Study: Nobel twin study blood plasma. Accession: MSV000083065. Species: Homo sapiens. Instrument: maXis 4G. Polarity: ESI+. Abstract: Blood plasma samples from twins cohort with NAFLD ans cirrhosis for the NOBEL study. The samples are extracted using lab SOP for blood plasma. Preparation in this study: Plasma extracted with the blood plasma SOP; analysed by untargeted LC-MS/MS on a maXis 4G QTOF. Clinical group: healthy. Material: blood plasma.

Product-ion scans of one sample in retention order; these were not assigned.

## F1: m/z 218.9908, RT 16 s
1) 90.962 : 100
2) 82.931 : 77
3) 203.018 : 50
4) 162.020 : 41
5) 218.991 : 40
6) 160.010 : 36
7) 80.933 : 28
8) 104.090 : 25
9) 85.014 : 21
10) 144.079 : 18

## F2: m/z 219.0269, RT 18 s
1) 85.029 : 100
2) 162.046 : 35
3) 159.064 : 29
4) 141.090 : 26
5) 172.095 : 22
6) 98.996 : 20
7) 159.035 : 20
8) 160.034 : 20
9) 194.980 : 20
10) 195.852 : 20

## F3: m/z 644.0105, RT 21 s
1) 644.011 : 100
2) 203.053 : 14
3) 176.064 : 4
4) 135.003 : 4
5) 164.920 : 3
6) 222.876 : 3
7) 164.028 : 2
8) 219.027 : 2
9) 348.036 : 2
10) 234.978 : 2

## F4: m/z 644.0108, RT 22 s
1) 644.014 : 100
2) 203.052 : 13
3) 135.004 : 6
4) 234.979 : 3
5) 204.055 : 3
6) 176.071 : 2
7) 162.049 : 2
8) 306.848 : 2
9) 219.021 : 1
10) 226.047 : 1

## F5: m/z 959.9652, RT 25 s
1) 203.052 : 100
2) 922.005 : 44
3) 959.965 : 33
4) 219.029 : 23
5) 383.093 : 21
6) 371.932 : 20
7) 687.263 : 19
8) 688.130 : 19
9) 212.980 : 19
10) 242.942 : 18

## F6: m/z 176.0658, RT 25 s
1) 176.067 : 100
2) 84.962 : 11
3) 159.077 : 10
4) 116.069 : 9
5) 100.998 : 7
6) 128.987 : 7
7) 130.084 : 7
8) 119.001 : 7
9) 112.081 : 6
10) 156.983 : 6

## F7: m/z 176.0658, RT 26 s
1) 176.066 : 100
2) 147.050 : 11
3) 116.069 : 10
4) 80.053 : 9
5) 173.039 : 9
6) 101.022 : 8
7) 118.087 : 7
8) 100.991 : 7
9) 165.006 : 7
10) 99.063 : 7

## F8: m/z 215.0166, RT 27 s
1) 215.016 : 100
2) 80.948 : 20
3) 186.960 : 18
4) 193.009 : 12
5) 172.979 : 10
6) 97.968 : 9
7) 132.103 : 9
8) 168.000 : 9
9) 154.080 : 9
10) 86.098 : 8

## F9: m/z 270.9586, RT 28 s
1) 80.947 : 100
2) 213.004 : 43
3) 231.086 : 34
4) 234.977 : 34
5) 243.002 : 22
6) 82.943 : 21
7) 185.044 : 16
8) 231.020 : 15
9) 213.993 : 14
10) 232.099 : 13

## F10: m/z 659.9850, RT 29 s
1) 203.056 : 100
2) 80.948 : 26
3) 471.938 : 22
4) 242.015 : 19
5) 194.962 : 19
6) 427.986 : 17
7) 142.938 : 17
8) 495.975 : 17
9) 212.999 : 16
10) 254.828 : 16

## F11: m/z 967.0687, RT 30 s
1) 922.010 : 100
2) 923.007 : 11
3) 321.935 : 11
4) 226.040 : 9
5) 453.961 : 9
6) 249.052 : 8
7) 677.974 : 8
8) 203.045 : 7
9) 342.100 : 7
10) 431.943 : 7

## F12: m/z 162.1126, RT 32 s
1) 162.115 : 100
2) 103.041 : 14
3) 95.084 : 7
4) 84.947 : 7
5) 139.036 : 6
6) 142.956 : 6
7) 120.003 : 6

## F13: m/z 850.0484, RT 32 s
1) 808.003 : 100
2) 808.986 : 20
3) 850.043 : 17
4) 319.938 : 16
5) 381.955 : 14
6) 203.055 : 14
7) 676.007 : 11
8) 225.928 : 11
9) 227.926 : 11
10) 212.913 : 11

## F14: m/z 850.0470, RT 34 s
1) 807.999 : 100
2) 227.925 : 14
3) 809.002 : 14
4) 203.050 : 13
5) 850.054 : 11
6) 245.938 : 9
7) 675.984 : 9
8) 309.913 : 9
9) 249.071 : 9
10) 365.127 : 9

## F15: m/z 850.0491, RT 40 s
1) 808.001 : 100
2) 583.963 : 13
3) 808.987 : 12
4) 203.054 : 12
5) 175.986 : 8
6) 810.001 : 7
7) 395.971 : 7
8) 675.966 : 7
9) 718.882 : 6
10) 267.991 : 6

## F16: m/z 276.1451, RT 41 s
1) 276.148 : 100
2) 149.011 : 25
3) 258.129 : 18
4) 219.013 : 16
5) 125.045 : 13
6) 172.941 : 13
7) 189.011 : 13
8) 174.987 : 13
9) 230.143 : 12
10) 100.988 : 12

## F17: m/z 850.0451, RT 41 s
1) 808.000 : 100
2) 850.046 : 34
3) 675.974 : 27
4) 808.997 : 25
5) 299.925 : 20
6) 245.934 : 18
7) 319.940 : 12
8) 347.995 : 12
9) 244.938 : 12
10) 316.149 : 12

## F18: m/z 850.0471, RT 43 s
1) 808.000 : 100
2) 809.021 : 41
3) 850.048 : 32
4) 203.054 : 29
5) 249.058 : 19
6) 655.991 : 13
7) 295.932 : 13
8) 464.028 : 12
9) 597.999 : 11
10) 161.016 : 11

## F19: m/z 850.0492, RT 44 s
1) 807.995 : 100
2) 809.000 : 20
3) 850.039 : 12
4) 203.060 : 10
5) 203.036 : 10
6) 600.353 : 8
7) 643.999 : 7
8) 248.920 : 7
9) 175.033 : 7
10) 675.979 : 7

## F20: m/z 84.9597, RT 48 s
1) 84.959 : 100
2) 85.415 : 5

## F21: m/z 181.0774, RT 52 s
1) 159.968 : 100
2) 141.961 : 76
3) 97.968 : 50
4) 113.964 : 41
5) 165.056 : 33
6) 157.972 : 27
7) 119.050 : 25
8) 124.053 : 20
9) 84.959 : 18
10) 136.076 : 18

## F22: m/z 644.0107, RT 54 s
1) 644.009 : 100
2) 127.006 : 12
3) 164.923 : 10
4) 393.383 : 9
5) 413.027 : 9
6) 542.035 : 9
7) 407.654 : 8
8) 455.926 : 8
9) 214.017 : 8
10) 323.013 : 7

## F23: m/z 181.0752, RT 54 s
1) 181.071 : 100
2) 159.970 : 61
3) 141.960 : 38
4) 113.963 : 32
5) 97.969 : 25
6) 136.081 : 22
7) 131.972 : 21
8) 139.960 : 17
9) 125.064 : 16
10) 84.958 : 15

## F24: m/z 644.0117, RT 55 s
1) 644.008 : 100
2) 390.968 : 10
3) 267.014 : 9
4) 479.966 : 9
5) 132.083 : 8
6) 316.906 : 8
7) 502.791 : 8
8) 551.040 : 8
9) 232.070 : 7
10) 220.903 : 7

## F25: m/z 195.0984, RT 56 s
1) 84.960 : 100
2) 135.044 : 73
3) 167.202 : 53
4) 166.984 : 44
5) 173.032 : 43
6) 180.065 : 41
7) 163.010 : 35
8) 120.049 : 34
9) 92.951 : 33
10) 100.934 : 33

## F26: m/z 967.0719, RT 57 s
1) 922.025 : 100
2) 923.028 : 38
3) 706.426 : 18
4) 250.062 : 14
5) 538.904 : 14
6) 245.931 : 14
7) 352.009 : 14
8) 489.883 : 13
9) 737.616 : 12
10) 732.673 : 12

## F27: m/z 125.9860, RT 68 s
1) 84.960 : 100
2) 106.943 : 13
3) 112.975 : 7

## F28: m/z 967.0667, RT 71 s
1) 922.006 : 100
2) 923.006 : 22
3) 753.349 : 13
4) 203.059 : 12
5) 472.099 : 12
6) 730.998 : 12
7) 243.939 : 11
8) 102.975 : 10
9) 104.109 : 10
10) 761.924 : 10

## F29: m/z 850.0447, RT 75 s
1) 807.996 : 100
2) 809.017 : 35
3) 451.959 : 14
4) 544.952 : 12
5) 547.782 : 11
6) 175.989 : 10
7) 247.926 : 10
8) 399.053 : 10
9) 581.221 : 10
10) 227.132 : 10

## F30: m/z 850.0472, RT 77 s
1) 808.002 : 100
2) 809.000 : 27
3) 482.984 : 10
4) 564.918 : 10
5) 850.049 : 10
6) 263.087 : 8
7) 185.949 : 8
8) 296.850 : 8
9) 692.847 : 8
10) 713.467 : 8

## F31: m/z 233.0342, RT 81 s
1) 84.960 : 100
2) 162.011 : 42
3) 125.986 : 39
4) 144.958 : 37
5) 162.970 : 32
6) 181.039 : 32
7) 124.992 : 24
8) 141.958 : 23
9) 143.996 : 23
10) 140.999 : 19

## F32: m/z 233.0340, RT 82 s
1) 84.960 : 100
2) 181.039 : 24
3) 162.971 : 24
4) 144.958 : 22
5) 208.980 : 17
6) 162.011 : 16
7) 143.994 : 13
8) 161.024 : 13
9) 163.029 : 12
10) 102.950 : 10

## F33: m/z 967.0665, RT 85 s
1) 922.012 : 100
2) 641.933 : 16
3) 501.889 : 14
4) 527.612 : 14
5) 683.781 : 14
6) 357.950 : 12
7) 545.944 : 12
8) 530.882 : 12
9) 628.910 : 12
10) 355.007 : 12

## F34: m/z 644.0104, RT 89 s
1) 644.010 : 100
2) 109.102 : 15
3) 397.028 : 15
4) 478.773 : 12
5) 409.030 : 11
6) 163.035 : 11
7) 175.038 : 11
8) 283.033 : 10
9) 501.966 : 10
10) 115.036 : 10

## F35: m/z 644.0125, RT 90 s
1) 644.014 : 100
2) 113.133 : 13
3) 346.958 : 10
4) 436.928 : 9
5) 478.983 : 8
6) 174.942 : 7
7) 522.939 : 7
8) 585.104 : 7
9) 301.041 : 7
10) 412.907 : 7

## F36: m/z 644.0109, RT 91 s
1) 644.005 : 100
2) 203.055 : 13
3) 361.021 : 12
4) 589.271 : 12
5) 541.837 : 11
6) 350.117 : 11
7) 365.221 : 11
8) 284.014 : 11
9) 371.232 : 11
10) 239.968 : 10

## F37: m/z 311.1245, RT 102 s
1) 136.074 : 100
2) 182.080 : 72
3) 311.122 : 55
4) 202.085 : 51
5) 165.055 : 38
6) 294.099 : 29
7) 84.043 : 29
8) 123.044 : 24
9) 219.096 : 18
10) 147.041 : 17

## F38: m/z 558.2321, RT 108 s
1) 558.236 : 100
2) 170.061 : 29
3) 169.078 : 25
4) 252.136 : 19
5) 325.136 : 16
6) 324.151 : 14
7) 380.017 : 12
8) 473.107 : 12
9) 197.093 : 11
10) 305.003 : 11

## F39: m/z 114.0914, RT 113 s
1) 114.091 : 100
2) 97.062 : 4

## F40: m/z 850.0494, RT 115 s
1) 808.005 : 100
2) 227.082 : 22
3) 543.962 : 21
4) 188.072 : 17
5) 320.921 : 13
6) 675.985 : 11
7) 808.985 : 11
8) 809.023 : 11
9) 215.966 : 10
10) 676.983 : 10

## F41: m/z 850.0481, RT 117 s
1) 808.006 : 100
2) 227.080 : 84
3) 188.072 : 64
4) 205.097 : 39
5) 146.060 : 24
6) 850.040 : 22
7) 228.081 : 20
8) 297.022 : 19
9) 471.829 : 19
10) 655.973 : 18

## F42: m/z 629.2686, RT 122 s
1) 629.269 : 100
2) 324.145 : 56
3) 169.071 : 22
4) 159.088 : 17
5) 166.082 : 17
6) 193.075 : 17
7) 306.125 : 16
8) 590.173 : 15
9) 223.069 : 15
10) 503.141 : 15

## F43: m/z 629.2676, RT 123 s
1) 629.266 : 100
2) 296.151 : 19
3) 324.145 : 19
4) 110.071 : 18
5) 165.078 : 17
6) 159.093 : 15
7) 306.119 : 12
8) 251.131 : 12
9) 169.077 : 11
10) 306.941 : 10

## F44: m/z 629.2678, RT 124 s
1) 629.269 : 100
2) 110.072 : 40
3) 296.149 : 29
4) 159.091 : 18
5) 271.101 : 13
6) 435.179 : 12
7) 251.130 : 12
8) 278.957 : 11
9) 460.967 : 10
10) 171.075 : 10

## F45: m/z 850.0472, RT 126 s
1) 808.015 : 100
2) 808.996 : 16
3) 543.965 : 13
4) 299.929 : 11
5) 182.079 : 11
6) 182.972 : 11
7) 577.021 : 10
8) 564.000 : 10
9) 694.027 : 10
10) 850.046 : 10

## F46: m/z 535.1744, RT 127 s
1) 178.031 : 100
2) 535.172 : 31
3) 175.033 : 27
4) 217.081 : 13
5) 354.977 : 13
6) 245.075 : 12
7) 357.012 : 11
8) 424.463 : 11
9) 200.053 : 10
10) 151.055 : 10

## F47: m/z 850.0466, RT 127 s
1) 807.992 : 100
2) 809.020 : 27
3) 810.008 : 13
4) 850.042 : 12
5) 553.441 : 11
6) 653.135 : 10
7) 369.975 : 10
8) 662.031 : 9
9) 510.563 : 9
10) 175.046 : 9

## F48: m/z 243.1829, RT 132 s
1) 193.140 : 100
2) 243.183 : 68
3) 215.155 : 41
4) 159.971 : 25
5) 134.107 : 21
6) 141.959 : 19
7) 145.050 : 19
8) 90.053 : 18
9) 128.046 : 18
10) 164.832 : 18

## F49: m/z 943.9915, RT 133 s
1) 943.988 : 100
2) 537.735 : 21
3) 564.805 : 17
4) 742.962 : 17
5) 822.943 : 17
6) 534.965 : 15
7) 542.800 : 15
8) 468.994 : 15
9) 574.746 : 15
10) 941.061 : 14

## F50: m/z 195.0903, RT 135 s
1) 195.088 : 100
2) 138.067 : 31
3) 100.080 : 6
4) 135.043 : 5
5) 107.050 : 4
6) 97.970 : 4
7) 139.069 : 4
8) 155.926 : 3
9) 151.097 : 3
10) 140.004 : 3

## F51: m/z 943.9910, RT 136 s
1) 943.993 : 100
2) 475.428 : 16
3) 361.034 : 16
4) 565.940 : 16
5) 522.624 : 15
6) 565.823 : 15
7) 687.156 : 15
8) 135.006 : 15
9) 226.114 : 15
10) 459.776 : 15

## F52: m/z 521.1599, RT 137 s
1) 178.032 : 100
2) 521.159 : 91
3) 150.037 : 41
4) 435.123 : 16
5) 334.981 : 15
6) 179.035 : 14
7) 425.720 : 13
8) 217.088 : 13
9) 210.073 : 12
10) 466.087 : 12

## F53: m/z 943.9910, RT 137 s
1) 944.001 : 100
2) 362.045 : 20
3) 344.912 : 17
4) 683.498 : 17
5) 666.972 : 17
6) 807.082 : 17
7) 527.859 : 15
8) 405.074 : 14
9) 547.812 : 14
10) 563.350 : 14

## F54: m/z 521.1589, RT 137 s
1) 178.032 : 100
2) 521.161 : 78
3) 499.005 : 15
4) 152.033 : 15
5) 507.491 : 15
6) 220.102 : 13
7) 345.125 : 12
8) 338.919 : 12
9) 186.112 : 10
10) 350.007 : 10

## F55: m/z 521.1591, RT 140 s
1) 521.159 : 100
2) 178.030 : 78
3) 150.037 : 32
4) 345.129 : 30
5) 507.500 : 26
6) 209.078 : 23
7) 314.085 : 16
8) 192.102 : 11
9) 311.189 : 11
10) 421.058 : 11

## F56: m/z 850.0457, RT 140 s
1) 808.004 : 100
2) 850.047 : 28
3) 809.016 : 22
4) 675.984 : 21
5) 778.064 : 15
6) 209.079 : 12
7) 608.421 : 12
8) 534.486 : 11
9) 477.018 : 10
10) 534.938 : 10

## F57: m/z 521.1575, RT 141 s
1) 521.159 : 100
2) 178.032 : 56
3) 345.128 : 21
4) 150.035 : 12
5) 485.349 : 10
6) 179.037 : 10
7) 209.080 : 8
8) 366.149 : 8
9) 209.124 : 6
10) 337.789 : 6

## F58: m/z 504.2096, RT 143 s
1) 384.168 : 100
2) 504.212 : 67
3) 152.083 : 66
4) 468.183 : 54
5) 254.114 : 50
6) 188.074 : 38
7) 486.203 : 36
8) 342.161 : 36
9) 110.072 : 32
10) 385.179 : 29

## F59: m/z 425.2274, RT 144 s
1) 425.224 : 100
2) 297.846 : 18
3) 379.193 : 18
4) 247.099 : 16
5) 256.118 : 16
6) 272.916 : 16
7) 395.180 : 16
8) 408.004 : 16
9) 239.034 : 15
10) 171.024 : 15

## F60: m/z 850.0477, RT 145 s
1) 808.004 : 100
2) 808.990 : 40
3) 850.044 : 32
4) 208.959 : 11
5) 147.046 : 11
6) 228.091 : 10
7) 289.215 : 10
8) 543.957 : 10
9) 115.033 : 10
10) 418.018 : 10

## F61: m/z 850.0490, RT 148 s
1) 807.996 : 100
2) 809.004 : 13
3) 850.062 : 11
4) 442.108 : 10
5) 269.152 : 9
6) 767.286 : 9
7) 243.932 : 8
8) 555.541 : 7
9) 599.430 : 7
10) 337.023 : 7

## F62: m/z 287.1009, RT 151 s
1) 287.103 : 100
2) 123.054 : 12
3) 151.052 : 11
4) 281.014 : 11
5) 184.961 : 8
6) 243.097 : 8
7) 113.057 : 7
8) 159.046 : 7
9) 197.887 : 7
10) 245.071 : 7

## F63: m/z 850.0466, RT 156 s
1) 808.002 : 100
2) 675.973 : 21
3) 808.997 : 18
4) 850.046 : 14
5) 215.981 : 12
6) 176.973 : 11
7) 334.155 : 11
8) 665.423 : 10
9) 131.109 : 9
10) 737.023 : 9

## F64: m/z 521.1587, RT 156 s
1) 178.031 : 100
2) 521.152 : 91
3) 150.038 : 51
4) 475.003 : 22
5) 102.056 : 21
6) 175.041 : 20
7) 442.453 : 17
8) 120.077 : 17
9) 159.093 : 17
10) 347.019 : 16

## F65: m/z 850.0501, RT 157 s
1) 807.995 : 100
2) 232.987 : 41
3) 809.018 : 27
4) 228.921 : 24
5) 675.983 : 24
6) 246.920 : 22
7) 173.993 : 17
8) 471.995 : 17
9) 245.935 : 17
10) 563.985 : 17

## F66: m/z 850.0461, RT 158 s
1) 808.000 : 100
2) 807.945 : 38
3) 232.985 : 37
4) 655.985 : 35
5) 809.008 : 21
6) 212.917 : 19
7) 244.065 : 19
8) 846.638 : 18
9) 182.095 : 17
10) 756.979 : 16

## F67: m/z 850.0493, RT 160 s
1) 808.004 : 100
2) 807.934 : 16
3) 850.046 : 15
4) 153.032 : 11
5) 675.983 : 11
6) 376.876 : 10
7) 447.061 : 9
8) 491.006 : 9
9) 729.875 : 8
10) 175.992 : 8

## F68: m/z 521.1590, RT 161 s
1) 178.034 : 100
2) 521.164 : 82
3) 150.039 : 36
4) 498.492 : 20
5) 345.140 : 17
6) 151.040 : 16
7) 180.028 : 16
8) 507.502 : 15
9) 418.990 : 14
10) 179.034 : 12

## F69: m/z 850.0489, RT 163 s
1) 807.994 : 100
2) 675.987 : 40
3) 850.051 : 27
4) 487.930 : 21
5) 807.881 : 20
6) 585.676 : 19
7) 377.666 : 18
8) 187.114 : 17
9) 383.947 : 17
10) 673.856 : 16

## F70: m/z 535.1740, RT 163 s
1) 178.032 : 100
2) 535.171 : 73
3) 150.035 : 21
4) 179.037 : 21
5) 359.142 : 10
6) 490.123 : 9
7) 180.029 : 9
8) 197.112 : 9
9) 187.896 : 8
10) 371.031 : 6

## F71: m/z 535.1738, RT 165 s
1) 178.031 : 100
2) 535.178 : 84
3) 359.138 : 32
4) 150.036 : 16
5) 179.035 : 9
6) 289.144 : 9
7) 185.060 : 8
8) 525.851 : 6
9) 86.094 : 6
10) 295.201 : 6

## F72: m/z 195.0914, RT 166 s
1) 135.043 : 100
2) 138.079 : 45
3) 138.064 : 39
4) 188.950 : 36
5) 139.133 : 31
6) 97.039 : 29
7) 137.028 : 27
8) 161.957 : 26
9) 80.950 : 25
10) 101.031 : 25

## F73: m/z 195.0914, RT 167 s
1) 195.087 : 100
2) 135.046 : 21
3) 138.066 : 21
4) 177.028 : 10
5) 93.982 : 10
6) 110.104 : 10
7) 178.059 : 9
8) 99.985 : 8
9) 98.988 : 8
10) 139.069 : 8

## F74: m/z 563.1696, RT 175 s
1) 178.033 : 100
2) 563.174 : 31
3) 387.128 : 12
4) 191.041 : 12
5) 150.035 : 11
6) 450.712 : 10
7) 351.049 : 10
8) 318.989 : 9
9) 152.028 : 9
10) 467.238 : 9

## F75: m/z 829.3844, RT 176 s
1) 829.390 : 100
2) 324.147 : 33
3) 296.151 : 29
4) 306.122 : 28
5) 169.077 : 20
6) 216.099 : 18
7) 159.091 : 11
8) 436.183 : 11
9) 297.152 : 10
10) 306.085 : 9

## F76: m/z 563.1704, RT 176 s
1) 563.172 : 100
2) 178.033 : 60
3) 150.039 : 17
4) 260.053 : 9
5) 180.039 : 8
6) 209.074 : 8
7) 163.057 : 7
8) 307.018 : 7
9) 560.685 : 7
10) 372.937 : 6

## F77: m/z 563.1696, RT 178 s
1) 563.172 : 100
2) 178.031 : 67
3) 150.038 : 35
4) 179.032 : 17
5) 559.452 : 11
6) 347.084 : 8
7) 389.147 : 8
8) 187.108 : 8
9) 202.020 : 8
10) 501.154 : 7

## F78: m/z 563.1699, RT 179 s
1) 563.172 : 100
2) 178.033 : 77
3) 387.144 : 23
4) 179.036 : 15
5) 150.039 : 13
6) 356.092 : 10
7) 207.058 : 9
8) 498.493 : 8
9) 127.048 : 6
10) 219.097 : 6

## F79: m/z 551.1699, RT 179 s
1) 178.032 : 100
2) 551.173 : 75
3) 150.038 : 17
4) 490.114 : 14
5) 179.036 : 9
6) 181.029 : 7
7) 375.132 : 7
8) 526.986 : 6
9) 452.955 : 6
10) 492.123 : 6

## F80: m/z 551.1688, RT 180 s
1) 178.032 : 100
2) 551.170 : 58
3) 490.121 : 13
4) 179.039 : 12
5) 150.036 : 12
6) 498.496 : 10
7) 115.959 : 8
8) 250.113 : 8
9) 180.030 : 7
10) 338.934 : 6

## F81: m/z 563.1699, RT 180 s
1) 563.167 : 100
2) 178.033 : 92
3) 179.037 : 18
4) 387.128 : 17
5) 177.100 : 12
6) 356.098 : 11
7) 150.034 : 10
8) 463.918 : 10
9) 192.988 : 9
10) 551.503 : 9

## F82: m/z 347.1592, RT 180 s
1) 347.164 : 100
2) 273.128 : 56
3) 255.109 : 32
4) 315.145 : 29
5) 226.080 : 20
6) 297.116 : 14
7) 164.070 : 13
8) 143.109 : 13
9) 329.153 : 12
10) 227.082 : 12

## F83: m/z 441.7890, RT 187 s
1) 441.784 : 100
2) 299.137 : 44
3) 202.106 : 23
4) 439.697 : 16
5) 359.139 : 15
6) 334.902 : 14
7) 380.957 : 14
8) 334.731 : 13
9) 266.133 : 12
10) 331.216 : 11

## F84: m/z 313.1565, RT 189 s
1) 120.080 : 100
2) 310.868 : 10
3) 104.059 : 10
4) 255.020 : 10
5) 288.132 : 9
6) 120.049 : 8
7) 279.994 : 8
8) 103.051 : 7
9) 250.038 : 7
10) 167.020 : 7

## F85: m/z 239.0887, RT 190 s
1) 239.091 : 100
2) 120.083 : 24
3) 192.102 : 15
4) 175.114 : 11
5) 84.046 : 10
6) 150.091 : 9
7) 198.010 : 9
8) 193.008 : 9
9) 87.044 : 8
10) 176.030 : 8

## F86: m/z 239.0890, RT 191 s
1) 239.091 : 100
2) 120.084 : 10
3) 163.042 : 8
4) 193.102 : 8
5) 138.053 : 6
6) 139.964 : 6
7) 201.003 : 6
8) 236.971 : 6
9) 197.020 : 6
10) 109.104 : 5

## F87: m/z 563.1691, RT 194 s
1) 178.033 : 100
2) 563.170 : 73
3) 150.037 : 21
4) 296.076 : 10
5) 179.037 : 9
6) 207.057 : 7
7) 387.137 : 7
8) 209.074 : 4
9) 388.145 : 4
10) 298.088 : 4

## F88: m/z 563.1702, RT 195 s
1) 178.033 : 100
2) 563.170 : 81
3) 150.038 : 17
4) 179.037 : 13
5) 296.072 : 11
6) 387.136 : 10
7) 207.060 : 9
8) 298.087 : 8
9) 123.042 : 7
10) 209.075 : 5

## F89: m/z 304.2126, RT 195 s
1) 304.214 : 100
2) 85.027 : 37
3) 171.125 : 7
4) 203.135 : 7
5) 245.142 : 6
6) 199.166 : 6
7) 256.093 : 6
8) 195.099 : 6
9) 159.096 : 6
10) 202.108 : 6

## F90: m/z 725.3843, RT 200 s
1) 725.382 : 100
2) 110.073 : 29
3) 722.250 : 25
4) 105.926 : 25
5) 159.092 : 24
6) 411.201 : 24
7) 374.149 : 23
8) 225.168 : 23
9) 396.869 : 21
10) 402.222 : 21

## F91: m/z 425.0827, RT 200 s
1) 425.081 : 100
2) 178.033 : 97
3) 394.036 : 21
4) 150.039 : 19
5) 132.104 : 17
6) 167.000 : 15
7) 215.107 : 13
8) 179.033 : 12
9) 304.013 : 11
10) 235.987 : 11

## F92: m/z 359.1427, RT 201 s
1) 178.033 : 100
2) 359.147 : 89
3) 179.035 : 27
4) 150.036 : 22
5) 86.096 : 16
6) 152.034 : 15
7) 329.154 : 12
8) 185.127 : 11
9) 273.060 : 11
10) 339.161 : 10

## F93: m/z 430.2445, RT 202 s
1) 430.249 : 100
2) 216.123 : 91
3) 115.038 : 16
4) 123.117 : 13
5) 217.125 : 12
6) 242.143 : 11
7) 217.085 : 8
8) 174.914 : 7
9) 284.187 : 7
10) 124.114 : 7

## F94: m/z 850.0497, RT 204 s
1) 807.998 : 100
2) 809.000 : 26
3) 245.936 : 15
4) 141.144 : 13
5) 671.901 : 11
6) 340.923 : 11
7) 850.050 : 11
8) 320.926 : 11
9) 698.630 : 11
10) 359.944 : 11

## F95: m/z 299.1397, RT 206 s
1) 299.141 : 100
2) 225.101 : 21
3) 239.116 : 20
4) 271.140 : 16
5) 91.054 : 14
6) 199.120 : 10
7) 219.099 : 10
8) 253.130 : 9
9) 284.118 : 9
10) 211.083 : 9

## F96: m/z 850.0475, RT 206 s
1) 808.009 : 100
2) 185.943 : 24
3) 809.003 : 22
4) 675.968 : 21
5) 225.930 : 20
6) 412.989 : 16
7) 173.994 : 16
8) 319.941 : 16
9) 348.980 : 15
10) 305.205 : 14

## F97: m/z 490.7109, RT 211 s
1) 490.713 : 100
2) 110.072 : 17
3) 130.063 : 10
4) 296.148 : 10
5) 86.097 : 9
6) 434.165 : 9
7) 476.205 : 5
8) 357.121 : 5
9) 450.282 : 5
10) 402.150 : 4

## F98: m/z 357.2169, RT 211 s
1) 357.215 : 100
2) 250.156 : 88
3) 143.095 : 66
4) 123.115 : 36
5) 216.125 : 29
6) 202.107 : 16
7) 243.149 : 13
8) 165.096 : 13
9) 337.221 : 12
10) 99.047 : 12

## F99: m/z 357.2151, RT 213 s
1) 250.156 : 100
2) 357.215 : 75
3) 202.107 : 39
4) 216.124 : 26
5) 143.094 : 24
6) 159.066 : 20
7) 99.045 : 16
8) 123.116 : 16
9) 81.069 : 14
10) 115.037 : 13

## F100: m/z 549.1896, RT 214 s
1) 178.031 : 100
2) 328.103 : 18
3) 373.158 : 18
4) 549.189 : 14
5) 179.036 : 9
6) 150.038 : 6
7) 374.159 : 6
8) 329.108 : 6
9) 180.029 : 4
10) 331.103 : 3

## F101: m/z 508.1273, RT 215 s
1) 332.097 : 100
2) 196.043 : 81
3) 178.032 : 36
4) 180.047 : 25
5) 333.100 : 22
6) 150.037 : 20
7) 197.046 : 13
8) 334.096 : 11
9) 152.052 : 8
10) 170.062 : 8

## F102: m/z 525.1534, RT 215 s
1) 332.094 : 100
2) 196.040 : 48
3) 178.032 : 25
4) 508.126 : 24
5) 333.096 : 17
6) 180.046 : 14
7) 523.296 : 9
8) 150.037 : 9
9) 147.127 : 9
10) 113.024 : 9

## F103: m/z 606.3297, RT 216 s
1) 606.332 : 100
2) 159.093 : 42
3) 86.096 : 30
4) 407.254 : 19
5) 245.188 : 18
6) 361.685 : 15
7) 484.752 : 15
8) 178.035 : 14
9) 160.094 : 12
10) 379.256 : 12

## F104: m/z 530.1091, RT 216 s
1) 530.109 : 100
2) 354.074 : 56
3) 355.084 : 23
4) 241.015 : 21
5) 344.754 : 13
6) 189.097 : 13
7) 288.958 : 13
8) 301.113 : 13
9) 190.995 : 12
10) 170.066 : 11

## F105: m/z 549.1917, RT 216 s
1) 178.031 : 100
2) 328.097 : 51
3) 373.164 : 30
4) 460.037 : 27
5) 177.856 : 21
6) 179.036 : 21
7) 150.035 : 20
8) 342.974 : 19
9) 129.088 : 19
10) 177.061 : 18

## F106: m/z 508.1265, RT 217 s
1) 196.043 : 100
2) 332.097 : 44
3) 333.100 : 33
4) 198.043 : 24
5) 178.029 : 21
6) 149.025 : 18
7) 434.971 : 17
8) 146.062 : 17
9) 271.104 : 17
10) 282.153 : 16

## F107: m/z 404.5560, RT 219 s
1) 86.095 : 100
2) 159.091 : 47
3) 132.101 : 21
4) 160.093 : 16
5) 112.088 : 14
6) 242.195 : 13
7) 225.172 : 12
8) 223.101 : 10
9) 287.198 : 10
10) 379.259 : 10

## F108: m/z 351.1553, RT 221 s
1) 163.089 : 100
2) 120.083 : 93
3) 191.084 : 69
4) 207.115 : 69
5) 333.150 : 67
6) 253.197 : 64
7) 148.072 : 63
8) 205.098 : 63
9) 188.067 : 57
10) 118.070 : 52

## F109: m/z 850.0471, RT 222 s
1) 808.002 : 100
2) 808.997 : 25
3) 810.003 : 14
4) 287.024 : 12
5) 397.881 : 10
6) 712.883 : 10
7) 317.934 : 10
8) 837.033 : 10
9) 544.991 : 10
10) 319.938 : 9

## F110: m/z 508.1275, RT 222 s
1) 332.097 : 100
2) 196.046 : 55
3) 178.032 : 33
4) 150.037 : 29
5) 333.113 : 19
6) 170.059 : 13
7) 334.094 : 13
8) 198.036 : 12
9) 180.047 : 12
10) 374.881 : 10

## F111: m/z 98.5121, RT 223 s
1) 96.009 : 100
2) 87.004 : 23
3) 96.034 : 10

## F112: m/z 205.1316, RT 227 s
1) 205.129 : 100
2) 163.112 : 18
3) 178.121 : 17
4) 188.074 : 12
5) 187.094 : 12
6) 179.116 : 11
7) 163.005 : 10
8) 132.090 : 10
9) 83.084 : 9
10) 146.058 : 8

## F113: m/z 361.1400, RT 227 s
1) 299.141 : 100
2) 343.126 : 65
3) 361.145 : 57
4) 300.141 : 33
5) 283.115 : 28
6) 144.082 : 18
7) 227.121 : 18
8) 118.996 : 17
9) 225.076 : 16
10) 226.106 : 16

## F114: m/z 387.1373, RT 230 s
1) 178.031 : 100
2) 387.140 : 89
3) 205.132 : 35
4) 179.034 : 17
5) 358.089 : 12
6) 356.113 : 10
7) 206.127 : 9
8) 150.038 : 8
9) 152.082 : 8
10) 107.061 : 8

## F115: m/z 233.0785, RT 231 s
1) 233.080 : 100
2) 181.037 : 23
3) 106.028 : 18
4) 165.156 : 18
5) 157.007 : 15
6) 180.989 : 14
7) 173.014 : 13
8) 162.004 : 13
9) 168.943 : 13
10) 190.967 : 12

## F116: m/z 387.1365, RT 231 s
1) 205.133 : 100
2) 178.032 : 50
3) 206.136 : 23
4) 387.135 : 20
5) 296.073 : 19
6) 178.121 : 14
7) 164.073 : 13
8) 368.126 : 13
9) 352.658 : 12
10) 111.112 : 12

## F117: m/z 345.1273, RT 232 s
1) 178.031 : 100
2) 345.128 : 57
3) 150.038 : 39
4) 195.060 : 39
5) 220.097 : 25
6) 179.036 : 19
7) 328.096 : 16
8) 191.095 : 15
9) 121.065 : 13
10) 149.057 : 11

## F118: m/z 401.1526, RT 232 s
1) 178.032 : 100
2) 401.155 : 88
3) 356.096 : 20
4) 150.038 : 17
5) 179.033 : 17
6) 296.070 : 9
7) 358.089 : 4
8) 192.050 : 3
9) 298.089 : 3
10) 341.134 : 3
